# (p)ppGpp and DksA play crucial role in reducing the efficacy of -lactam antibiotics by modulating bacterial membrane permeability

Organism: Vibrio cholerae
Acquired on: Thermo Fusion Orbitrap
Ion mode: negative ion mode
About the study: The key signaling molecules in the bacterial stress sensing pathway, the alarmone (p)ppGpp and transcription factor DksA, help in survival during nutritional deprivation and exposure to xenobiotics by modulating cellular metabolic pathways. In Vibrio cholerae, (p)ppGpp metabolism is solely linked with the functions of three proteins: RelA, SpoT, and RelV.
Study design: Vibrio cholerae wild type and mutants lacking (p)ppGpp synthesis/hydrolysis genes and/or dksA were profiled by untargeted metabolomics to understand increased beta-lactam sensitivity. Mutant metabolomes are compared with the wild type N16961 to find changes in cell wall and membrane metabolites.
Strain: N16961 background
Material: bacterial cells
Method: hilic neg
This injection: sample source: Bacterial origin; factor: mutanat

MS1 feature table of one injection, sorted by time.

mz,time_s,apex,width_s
154.8686,94,7.2e3,11
671.4663,94,6.3e3,18
96.0089,94,6.0e3,19
136.8630,94,6.0e3,12
244.9825,94,5.6e3,16
121.9439,94,5.2e3,9
158.9117,94,4.6e3,9
406.6296,95,4.6e4,7
408.6269,95,4.3e4,11
316.7230,95,4.2e4,9
336.6915,95,4.2e4,9
332.0592,95,3.9e4,9
482.5594,95,3.7e4,11
480.5623,95,3.6e4,9
318.7202,95,3.4e4,9
137.8917,95,3.2e4,14
335.0766,95,3.2e4,12
484.5567,95,2.9e4,11
242.7904,95,2.9e4,9
314.7259,95,2.6e4,9
410.6241,95,2.5e4,7
558.4894,95,2.2e4,9
556.4919,95,2.1e4,11
390.6556,95,2.0e4,9
404.6324,95,1.9e4,9
117.9285,95,1.9e4,19
262.7589,95,1.9e4,9
392.6527,95,1.9e4,5
240.7933,95,1.8e4,9
158.8466,95,1.8e4,16
673.9652,95,1.8e4,23
466.5855,95,1.6e4,11
540.5181,95,1.5e4,9
464.5880,95,1.5e4,7
554.4949,95,1.5e4,12
478.5650,95,1.5e4,7
166.8605,95,1.5e4,7
486.5542,95,1.4e4,7
168.8575,95,1.3e4,11
320.7174,95,1.3e4,7
468.5827,95,1.3e4,9
334.0562,95,1.3e4,18
630.4248,95,1.2e4,11
244.7875,95,1.2e4,9
241.1195,95,1.1e4,9
632.4212,95,1.1e4,7
704.3573,95,1.0e4,12
338.6889,95,1.0e4,11
542.5154,95,1.0e4,7
135.9709,95,1.0e4,27
394.6501,95,9.9e3,11
323.0345,95,9.6e3,11
138.8899,95,9.1e3,12
192.9586,95,9.0e3,27
155.9110,95,8.3e3,7
265.8663,95,8.1e3,7
204.9575,95,7.6e3,11
338.1108,95,7.2e3,12
406.9494,95,7.1e3,19
114.0195,95,6.7e3,34
108.0215,95,6.4e3,21
166.8331,95,6.3e3,9
747.5189,95,6.2e3,19
186.1135,95,6.2e3,7
340.2034,95,5.8e3,9
299.0999,95,5.6e3,9
330.0977,95,5.4e3,12
115.9205,97,5.0e4,12
222.9681,97,4.5e4,11
132.9000,97,3.8e4,16
208.9346,97,3.8e4,11
736.4097,97,3.6e4,14
166.8348,97,3.6e4,11
265.1481,97,3.1e4,9
166.8365,97,3.0e4,11
186.8284,97,3.0e4,11
277.0599,97,2.7e4,14
166.9837,97,2.5e4,18
210.9316,97,1.9e4,7
96.9219,97,1.9e4,27
293.1796,97,1.8e4,12
100.9334,97,1.7e4,11
202.9604,97,1.6e4,14
168.8319,97,1.5e4,9
161.8422,97,1.3e4,21
181.0506,97,1.3e4,35
810.3424,97,1.2e4,14
279.0569,97,1.2e4,9
159.8450,97,1.2e4,9
203.0496,97,1.1e4,9
221.9707,97,9.3e3,11
337.0738,97,9.1e3,11
645.4505,97,8.4e3,19
208.0616,97,8.3e3,16
812.3399,97,7.5e3,12
300.1931,97,7.4e3,11
247.0760,97,7.0e3,9
160.9114,97,6.8e3,11
346.9283,97,5.6e3,18
157.9081,97,5.4e3,7
